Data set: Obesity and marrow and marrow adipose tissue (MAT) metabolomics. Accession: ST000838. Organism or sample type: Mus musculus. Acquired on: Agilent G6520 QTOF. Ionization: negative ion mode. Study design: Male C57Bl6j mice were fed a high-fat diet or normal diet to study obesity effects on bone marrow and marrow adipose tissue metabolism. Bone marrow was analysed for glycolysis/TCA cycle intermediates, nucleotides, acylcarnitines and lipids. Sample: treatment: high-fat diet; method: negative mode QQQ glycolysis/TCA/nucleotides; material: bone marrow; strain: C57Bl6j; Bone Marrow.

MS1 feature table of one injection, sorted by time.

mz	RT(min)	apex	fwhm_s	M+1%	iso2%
421.227	27.25	3.5e3	16	22	-
227.202	27.25	1.7e3	16	-	-
265.149	27.27	1.6e3	18	-	-
253.219	27.30	1.3e3	25	-	-
241.219	27.31	1.4e3	14	-	-
311.170	27.38	4.2e3	12	19	-
297.154	27.38	1.5e3	13	-	-
325.185	27.41	2.6e3	11	27	-
256.237	27.41	2.1e3	87	-	-
525.668	27.41	2.0e3	8	64	-
258.922	27.46	2.6e3	250	-	-
501.666	27.48	2.4e3	11	19	-
59.014	27.55	1.7e3	4	-	-
514.675	27.56	1.8e3	11	66	-
488.285	27.76	1.7e3	100	-	-
444.242	27.81	1.3e3	116	-	-
501.268	27.86	1.4e3	163	-	-
463.269	27.99	1.8e3	66	34	-
470.258	28.01	1.3e3	187	-	-
234.923	28.03	3.4e3	432	-	-
268.902	28.16	2.0e3	173	-	-
325.020	28.19	3.7e3	416	-	-
289.910	28.19	1.4e3	49	-	-
561.257	28.21	1.3e3	34	-	-
370.870	28.26	1.9e3	169	-	-
312.907	28.48	2.1e3	96	29	-
327.018	28.49	1.6e3	130	-	-
274.053	28.64	1.5e3	61	-	-
396.867	28.69	1.5e3	171	35	-
209.935	28.71	1.4e3	97	-	-
365.891	28.82	1.3e3	125	-	-
345.091	28.86	1.7e3	289	-	-
312.907	28.97	1.8e3	283	-	-
470.253	29.34	1.2e3	6	-	-
325.184	29.44	1.3e3	43	-	-
421.227	29.55	1.2e3	76	28	-
311.169	29.72	1.3e3	63	-	-
327.021	29.75	1.3e3	20	-	-
268.900	30.13	1.4e3	11	-	-
284.269	30.61	1.7e3	208	-	-
108.902	30.76	1.3e3	17	-	-
59.015	30.98	1.7e3	5	-	-
370.870	31.14	1.3e3	88	-	-
327.018	31.36	1.8e3	101	-	-
327.018	32.32	1.5e3	83	-	-
279.234	32.57	1.4e3	255	-	-
176.045	32.77	1.2e3	128	-	-
279.233	33.08	1.4e3	32	-	-
345.090	33.22	1.3e3	110	-	-
487.283	33.23	1.4e3	44	-	-
249.975	33.37	1.9e3	203	-	-
176.045	33.47	1.3e3	115	-	-
327.019	33.70	1.4e3	6	-	-
327.017	33.78	1.3e3	64	-	-
249.977	34.49	1.5e3	11	-	-
